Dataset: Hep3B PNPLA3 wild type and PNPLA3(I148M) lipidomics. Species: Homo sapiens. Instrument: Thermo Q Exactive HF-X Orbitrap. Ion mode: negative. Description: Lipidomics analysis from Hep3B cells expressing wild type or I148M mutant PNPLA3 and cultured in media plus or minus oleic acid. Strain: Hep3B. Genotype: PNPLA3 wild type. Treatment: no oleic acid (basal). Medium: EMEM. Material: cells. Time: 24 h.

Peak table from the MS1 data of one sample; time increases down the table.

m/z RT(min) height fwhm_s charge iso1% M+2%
212.8814 0.67 7.4e4 29 - - -
210.8837 0.75 1.0e5 28 - - -
224.8032 0.78 3.9e4 24 - - -
380.0824 0.80 1.0e5 4 1 13 -
357.0551 0.81 5.4e4 5 - - -
267.0735 0.86 1.6e5 10 1 10 -
231.9918 0.86 1.2e5 5 - - -
306.9191 0.86 1.2e5 4 - - -
243.0620 0.86 1.1e5 11 - - -
238.9314 0.86 1.0e5 4 - - -
217.9761 0.86 9.1e4 5 - - -
310.9310 0.86 8.6e4 8 - - -
249.9637 0.86 7.4e4 5 - - -
510.8810 0.86 6.7e4 5 - - -
374.9066 0.86 6.4e4 4 - - -
442.8938 0.86 5.3e4 5 - - -
578.8688 0.86 5.1e4 8 - - -
646.8565 0.86 4.5e4 9 - - -
452.9227 0.88 2.8e5 6 1 8 -
312.0950 0.88 2.6e5 12 1 14 -
520.9100 0.88 2.1e5 7 - - -
242.9433 0.88 2.0e5 13 - - -
588.8977 0.88 1.6e5 7 - - -
264.9344 0.88 1.1e5 4 - - -
226.9657 0.88 9.3e4 7 - - -
724.8730 0.88 8.7e4 7 - - -
369.0438 0.88 7.8e4 8 1 25 -
202.9284 0.88 7.7e4 5 - - -
332.9218 0.88 7.6e4 4 - - -
298.9429 0.88 7.4e4 7 - - -
289.0676 0.88 6.6e4 11 - - -
400.9092 0.88 6.0e4 4 - - -
672.8596 0.88 5.6e4 6 - - -
604.8714 0.88 5.6e4 6 - - -
468.8965 0.88 5.6e4 5 - - -
536.8840 0.88 5.3e4 6 - - -
214.0481 0.88 4.4e4 5 - - -
294.9532 0.88 4.1e4 6 - - -
656.8852 0.89 1.1e5 7 - - -
242.0051 0.89 4.5e4 6 - - -
226.9943 0.89 4.2e4 7 - - -
244.9079 0.91 3.6e5 10 1 10 95
248.9021 0.91 1.2e5 10 1 11 11
251.0959 0.92 7.1e4 7 1 16 -
792.8601 0.92 6.1e4 7 1 19 -
225.0166 0.92 5.1e4 10 - - -
380.0824 0.94 1.1e5 6 - - -
333.1131 0.94 8.9e4 7 1 26 -
238.0720 0.94 7.8e4 5 1 16 -
220.8771 0.94 6.8e4 11 - - -
219.8783 0.94 5.9e4 8 - - -
293.0044 0.94 5.5e4 6 - - -
351.1239 0.94 5.0e4 5 - - -
219.0486 0.94 4.1e4 9 - - -
227.0922 0.94 4.0e4 11 - - -
305.1183 0.95 3.2e5 8 1 23 -
227.0711 0.95 2.5e5 5 1 14 -
447.1343 0.95 2.2e5 6 1 18 16
411.1602 0.95 1.8e5 9 1 42 -
222.8779 0.95 1.0e5 8 - - -
517.2019 0.95 9.6e4 9 1 40 -
305.0819 0.95 5.0e4 4 - - -
216.8793 0.95 4.7e4 10 - - -
224.8800 0.95 4.4e4 9 - - -
543.0731 0.97 1.2e5 7 1 34 -
211.0972 0.97 1.2e5 7 1 14 -
922.4812 0.97 8.1e4 10 1 50 -
623.2441 0.97 4.5e4 7 - - -
215.1285 0.97 4.0e4 20 - - -
221.8785 0.97 4.0e4 9 - - -
242.1759 0.98 1.9e5 7 1 14 -
419.1112 0.98 7.2e4 9 1 28 -
491.1924 1.00 1.3e5 10 1 33 7
525.1531 1.00 4.6e4 11 1 35 -
445.1867 1.00 4.5e4 8 1 27 -
679.1357 1.00 4.0e4 11 1 26 -
221.0816 1.01 4.3e4 8 - - -
295.1550 1.03 1.1e5 9 1 21 -
329.2333 1.03 4.5e4 12 - - -
353.2335 1.05 4.0e4 10 1 20 -
505.0488 1.08 6.9e4 7 1 34 28
258.0771 1.08 5.9e4 8 - - -
210.8836 1.09 2.3e5 13 1 3 77
423.1638 1.11 1.0e5 8 1 22 -
224.8032 1.12 6.1e4 14 - - -
365.1069 1.12 4.4e4 6 - - -
297.1529 1.17 2.9e5 7 1 17 -
239.1287 1.17 1.8e5 9 1 15 -
239.0670 1.17 1.1e5 6 - - -
221.1545 1.17 5.7e4 9 1 17 -
579.0671 1.17 5.4e4 11 1 42 26
236.1051 1.18 8.1e4 9 1 19 -
235.1701 1.18 4.1e4 10 1 20 -
356.0753 1.20 1.3e5 8 1 19 -
376.0676 1.22 4.9e4 117 - - -
387.2866 1.23 1.4e5 8 1 22 -
308.0751 1.26 6.3e4 8 - - -
243.1600 1.28 4.1e4 8 1 19 -
353.2004 1.33 2.1e5 8 1 18 6
293.1396 1.33 9.0e4 11 1 23 -
278.1398 1.33 4.9e4 11 1 20 -
389.1590 1.34 5.5e4 12 1 21 -
397.2264 1.38 1.1e5 8 1 19 -
280.1555 1.39 8.0e4 11 1 17 -
394.2961 1.39 4.3e4 5 1 21 -
388.1555 1.42 2.0e5 12 - - -
502.1486 1.42 1.0e5 12 - - -
315.2539 1.47 5.9e4 16 1 24 -
586.3153 1.52 5.7e4 9 1 50 -
498.2627 1.57 1.6e5 7 1 31 -
619.2889 1.57 6.7e4 5 1 31 -
481.2572 1.57 6.3e4 9 1 31 -
415.3178 1.62 4.3e4 9 - - -
221.1544 1.62 4.2e4 10 1 24 -
353.2004 1.63 3.1e5 6 1 16 4
397.2264 1.70 1.8e5 6 1 21 -
339.1998 1.73 2.0e5 22 1 21 -
441.2526 1.74 9.5e4 7 1 27 -
391.2855 1.74 9.1e4 12 1 30 -
452.2786 1.74 5.2e4 9 1 22 -
424.2470 1.76 1.6e5 6 1 21 -
557.2889 1.76 5.9e4 7 1 26 -
293.1793 1.77 3.4e5 7 1 17 6
612.3308 1.77 5.6e4 12 1 41 -
485.2789 1.77 5.2e4 6 1 31 -
524.2783 1.81 2.7e5 7 1 31 5
507.2728 1.82 4.2e4 13 1 27 -
478.2939 1.85 7.3e4 9 1 28 -
250.1448 1.85 5.6e4 9 1 18 -
588.3308 1.87 1.5e5 13 1 31 -
450.2626 1.88 3.1e5 7 1 24 -
564.3306 1.90 1.1e5 18 1 31 7
552.2732 1.93 4.3e4 7 1 33 -
476.2781 1.95 9.8e4 8 1 24 -
471.2668 1.95 9.4e4 7 1 33 -
526.2936 1.99 4.6e4 7 1 27 -
528.2731 2.02 4.9e4 7 1 36 -
483.2728 2.06 2.6e5 8 1 26 6
526.3150 2.09 2.1e5 9 1 31 5
264.1605 2.12 1.8e5 19 1 18 -
337.2055 2.12 1.6e5 6 1 14 -
438.2627 2.12 6.5e4 7 1 20 -
378.1535 2.18 4.7e4 17 - - -
502.2942 2.21 4.4e4 6 1 27 -
451.1257 2.23 7.7e4 8 1 29 -
552.3307 2.24 8.1e4 10 1 32 -
464.2781 2.27 7.5e4 7 1 29 -
590.3466 2.30 5.6e4 18 1 34 -
381.2317 2.35 1.2e5 7 1 19 -
699.3813 2.41 4.1e4 6 1 43 -
495.1882 2.43 2.9e5 6 1 28 15
381.1954 2.43 4.5e4 7 - - -
473.2824 2.44 3.6e5 7 1 32 5
210.9687 2.44 6.9e4 99 - - -
383.3279 2.44 5.3e4 5 - - -
425.2579 2.48 9.2e4 5 - - -
540.1100 2.52 6.5e4 9 - - -
540.3685 2.54 9.2e4 5 - - -
469.2838 2.54 6.7e4 5 - - -
387.1029 2.54 4.3e4 7 - - -
304.9141 2.54 4.1e4 34 - - -
299.9188 2.55 2.5e5 19 1 22 -
676.3057 2.55 1.2e5 7 - - -
530.3031 2.55 5.2e4 11 - - -
744.2931 2.55 5.2e4 13 - - -
264.9343 2.55 4.4e4 25 - - -
481.3322 2.55 3.9e4 8 - - -
608.3181 2.57 3.5e5 10 1 34 -
1035.6630 2.57 1.4e5 6 1 57 -
401.0822 2.57 6.7e4 19 - - -
359.0707 2.57 6.0e4 20 - - -
430.0692 2.57 5.3e4 10 - - -
806.2630 2.57 4.7e4 8 - - -
271.0159 2.58 2.2e5 29 - - -
255.2327 2.58 1.6e5 10 - - -
947.6106 2.58 1.6e5 5 1 52 -
275.0762 2.58 1.0e5 38 - - -
214.3916 2.58 9.6e4 7 - - -
540.0927 2.58 8.8e4 5 - - -
670.2884 2.58 8.6e4 12 - - -
515.2627 2.58 7.6e4 12 - - -
407.1685 2.58 6.3e4 15 - - -
212.9644 2.58 5.4e4 16 - - -
344.9789 2.58 4.6e4 24 - - -
520.2653 2.59 2.8e5 6 1 26 -
207.0882 2.59 6.5e4 7 - - -
280.0551 2.59 4.1e4 62 - - -
212.9787 2.61 3.2e5 25 - - -
321.2103 2.61 1.3e5 5 - - -
441.2468 2.61 1.1e5 14 - - -
297.0589 2.61 6.4e4 24 - - -
340.2030 2.61 5.1e4 22 - - -
302.8314 2.61 5.1e4 19 - - -
447.2746 2.61 4.9e4 6 - - -
588.2528 2.63 6.5e4 7 - - -
256.9549 2.63 5.9e4 26 - - -
232.9863 2.66 2.4e5 26 - - -
214.3866 2.66 1.2e5 20 - - -
514.3723 2.67 3.5e5 11 1 20 -
373.2595 2.67 6.5e4 5 - - -
262.0747 2.67 5.9e4 31 - - -
1068.7199 2.67 4.8e4 9 - - -
507.3284 2.69 8.4e4 16 - - -
423.2752 2.69 5.4e4 14 - - -
621.0230 2.69 3.9e4 5 - - -
638.3674 2.70 7.7e4 15 - - -
634.3332 2.70 6.2e4 9 - - -
573.1402 2.70 5.9e4 7 - - -
574.4204 2.70 5.6e4 12 - - -
641.3773 2.72 2.4e5 11 1 40 -
709.3645 2.72 6.9e4 7 - - -
1013.7289 2.72 5.6e4 5 - - -
573.6505 2.72 4.8e4 7 - - -
302.8276 2.72 4.3e4 8 - - -
512.3629 2.73 9.3e4 9 - - -
288.2928 2.73 8.5e4 10 - - -
546.2811 2.73 8.1e4 9 - - -
550.3150 2.73 6.0e4 9 - - -
281.2486 2.73 4.7e4 24 - - -
291.0335 2.73 4.4e4 7 - - -
229.1442 2.73 4.0e4 17 - - -
506.3248 2.75 3.1e5 13 - - -
553.3249 2.75 1.2e5 7 1 35 -
348.9538 2.78 6.3e4 12 - - -
492.2660 2.78 6.0e4 11 - - -
384.9350 2.79 9.9e4 25 - - -
491.2624 2.82 1.5e5 12 - - -
228.9054 2.86 4.3e4 4 - - -
524.3358 3.03 1.4e5 13 1 28 -
599.3204 3.08 1.6e5 7 1 38 6
436.2832 3.08 1.2e5 8 1 24 -
511.3041 3.11 1.1e5 8 1 26 -
526.3516 3.14 1.5e5 13 1 32 6
438.2991 3.18 6.3e4 8 1 30 -
494.3253 3.21 6.0e4 11 1 30 -
537.3200 3.21 4.4e4 8 1 36 -
365.2366 3.21 4.4e4 5 - - -
271.2279 3.22 1.4e5 7 1 19 -
664.4198 3.29 5.8e4 9 1 37 -
580.3620 3.30 6.5e4 11 1 28 -
552.3675 3.32 4.6e4 14 1 34 -
492.3097 3.35 6.9e4 9 1 22 -
511.3042 3.40 5.6e4 8 1 24 -
327.2329 3.45 1.7e5 12 1 26 -
555.1549 3.56 5.6e4 6 1 33 -
353.1428 3.61 5.9e4 11 1 29 -
384.9353 3.62 1.8e5 32 1 7 -
253.2171 3.64 9.2e4 8 1 17 -
303.2329 3.75 8.0e4 12 - - -
443.2624 3.75 5.3e4 15 - - -
228.9054 3.78 4.1e4 15 - - -
694.4302 3.79 2.4e5 23 1 41 -
348.9539 3.88 5.6e4 26 - - -
250.9644 3.90 4.7e4 9 - - -
555.1548 3.91 7.1e4 4 - - -
368.9615 3.91 4.9e4 34 - - -
834.2946 3.93 6.4e4 11 - - -
568.1032 3.93 5.4e4 5 - - -
720.4462 3.94 5.7e4 25 - - -
840.3112 3.94 5.3e4 14 - - -
636.3494 3.96 3.5e5 13 1 31 15
1091.7250 3.96 1.1e5 8 1 44 -
698.3203 3.96 7.8e4 14 - - -
772.3245 3.96 7.5e4 12 - - -
344.9789 3.96 5.4e4 16 - - -
407.1686 3.96 4.8e4 16 - - -
585.3514 3.96 4.3e4 4 - - -
572.3315 3.96 4.1e4 13 - - -
299.9189 3.97 1.4e5 19 - - -
214.3855 3.97 1.4e5 15 - - -
704.3374 3.97 1.1e5 13 1 35 -
568.1238 3.97 6.4e4 9 - - -
594.3419 3.97 5.5e4 4 - - -
391.2622 3.97 4.5e4 14 - - -
280.9829 3.97 4.2e4 25 - - -
311.2226 3.97 4.0e4 8 - - -
214.3889 3.99 1.0e5 11 - - -
264.9342 3.99 7.4e4 22 - - -
766.3075 3.99 5.3e4 13 - - -
359.0707 3.99 4.9e4 22 - - -
302.8301 3.99 4.7e4 11 - - -
227.9815 3.99 4.3e4 26 - - -
469.2780 4.00 3.0e5 13 1 31 -
401.2907 4.00 2.7e5 6 1 24 -
1003.6738 4.00 1.2e5 7 1 79 -
616.2842 4.00 1.1e5 5 - - -
429.2823 4.00 5.9e4 7 - - -
684.2711 4.00 5.4e4 8 - - -
239.0921 4.00 5.3e4 7 - - -
513.2849 4.00 4.0e4 13 - - -
548.2968 4.02 3.4e5 7 1 22 -
232.9862 4.02 3.3e5 22 - - -
283.2641 4.02 1.5e5 9 - - -
610.2675 4.02 6.3e4 9 - - -
678.2544 4.02 4.9e4 5 - - -
207.0883 4.02 4.7e4 26 - - -
215.1284 4.02 4.7e4 5 - - -
430.0688 4.02 4.7e4 15 - - -
227.0921 4.02 3.9e4 7 - - -
271.0159 4.03 2.5e5 40 - - -
961.6262 4.03 4.6e4 6 - - -
265.1478 4.03 4.4e4 17 - - -
231.9850 4.03 4.1e4 5 - - -
594.3775 4.05 3.7e5 12 1 41 -
387.1028 4.05 4.5e4 7 - - -
804.5759 4.14 5.0e4 12 - - -
578.3465 4.27 4.5e4 17 1 43 -
828.4059 4.28 4.9e4 15 - - -
552.3672 4.72 7.3e4 21 1 32 -
464.3144 4.75 2.1e5 8 1 28 -
582.3776 4.91 1.7e5 15 1 35 8
554.3827 4.91 9.2e4 16 1 32 -
466.3303 4.91 6.3e4 10 1 33 -
299.2591 4.93 6.8e4 8 1 22 -
494.3253 4.97 8.3e4 7 1 28 -
222.8778 4.99 4.6e4 69 - - -
635.4165 5.11 9.1e4 7 1 35 -
348.9539 5.11 5.2e4 29 - - -
214.3846 5.13 4.0e4 5 - - -
400.1556 5.20 4.8e4 12 - - -
355.1583 5.23 1.1e5 12 - - -
407.1687 5.23 4.9e4 22 - - -
255.2328 5.25 2.8e5 7 1 16 -
368.9614 5.25 1.1e5 24 - - -
372.9013 5.25 5.3e4 18 - - -
242.1759 5.25 4.5e4 26 - - -
371.1528 5.25 4.4e4 6 - - -
293.1758 5.26 2.0e5 17 - - -
264.9342 5.26 1.3e5 20 - - -
473.2824 5.26 1.2e5 15 - - -
520.9099 5.26 9.7e4 23 - - -
385.9386 5.26 5.8e4 18 - - -
301.2383 5.26 5.2e4 7 - - -
400.9090 5.26 4.2e4 18 - - -
765.6098 5.26 4.1e4 14 - - -
650.8681 5.31 4.1e4 19 - - -
514.8929 5.32 9.2e4 19 - - -
737.5803 5.34 8.2e4 21 - - -
440.8885 5.34 6.9e4 19 - - -
239.0922 5.34 4.6e4 19 - - -
262.0747 5.35 4.2e4 22 - - -
249.9635 5.37 2.5e5 24 1 20 -
735.5817 5.37 2.4e5 20 - - -
271.0159 5.37 2.3e5 29 - - -
327.2540 5.37 1.2e5 12 - - -
861.5921 5.37 1.1e5 17 1 25 -
743.6353 5.37 1.1e5 23 - - -
812.5856 5.37 9.6e4 20 - - -
426.1713 5.37 8.8e4 13 1 31 -
304.9139 5.37 7.4e4 21 - - -
582.8806 5.37 7.1e4 19 - - -
214.3851 5.37 7.1e4 16 - - -
409.3109 5.37 5.8e4 18 - - -
758.5877 5.37 5.6e4 19 1 56 -
829.5928 5.37 5.2e4 15 - - -
576.8633 5.37 5.1e4 21 - - -
248.9450 5.37 4.3e4 6 - - -
285.2071 5.37 4.0e4 23 - - -
481.3322 5.39 1.1e5 15 1 37 -
446.9055 5.39 1.1e5 19 - - -
743.5946 5.39 1.0e5 15 1 58 -
715.6129 5.39 7.1e4 22 1 55 45
221.1543 5.39 5.8e4 18 - - -
294.1793 5.39 4.3e4 16 - - -
232.9863 5.40 3.0e5 25 - - -
378.9183 5.40 1.3e5 19 - - -
310.9310 5.40 1.1e5 18 - - -
349.2360 5.40 4.8e4 8 - - -
474.2858 5.40 4.6e4 15 - - -
288.9365 5.40 4.5e4 17 - - -
211.0971 5.40 3.9e4 19 - - -
316.9476 5.42 1.8e5 19 - - -
381.1739 5.42 1.6e5 13 1 32 -
839.6189 5.42 1.2e5 18 1 55 24
397.1686 5.42 8.9e4 10 - - -
300.9750 5.42 8.7e4 18 - - -
207.0883 5.42 8.4e4 20 - - -
452.9226 5.42 8.0e4 18 - - -
294.9504 5.42 7.7e4 10 - - -
508.8758 5.42 5.8e4 18 - - -
748.6196 5.42 5.7e4 8 - - -
760.5857 5.42 5.6e4 29 1 39 -
766.6212 5.42 5.2e4 15 - - -
362.9418 5.42 4.5e4 18 - - -
563.5045 5.42 4.4e4 7 - - -
236.1051 5.42 4.3e4 20 - - -
738.5824 5.42 3.9e4 21 - - -
468.8963 5.42 3.9e4 13 - - -
212.9787 5.43 3.3e5 27 - - -
742.6320 5.43 1.8e5 24 - - -
811.5819 5.43 1.8e5 24 - - -
357.2798 5.43 1.2e5 6 - - -
226.9655 5.43 5.4e4 10 - - -
637.4326 5.43 4.0e4 6 - - -
556.8805 5.43 4.0e4 19 - - -
736.5852 5.45 1.1e5 23 - - -
533.2914 5.89 6.1e4 7 1 30 -
622.4092 5.95 4.2e4 14 1 43 -
596.3932 5.98 1.7e5 16 - - -
534.3564 6.01 1.3e5 8 1 31 -
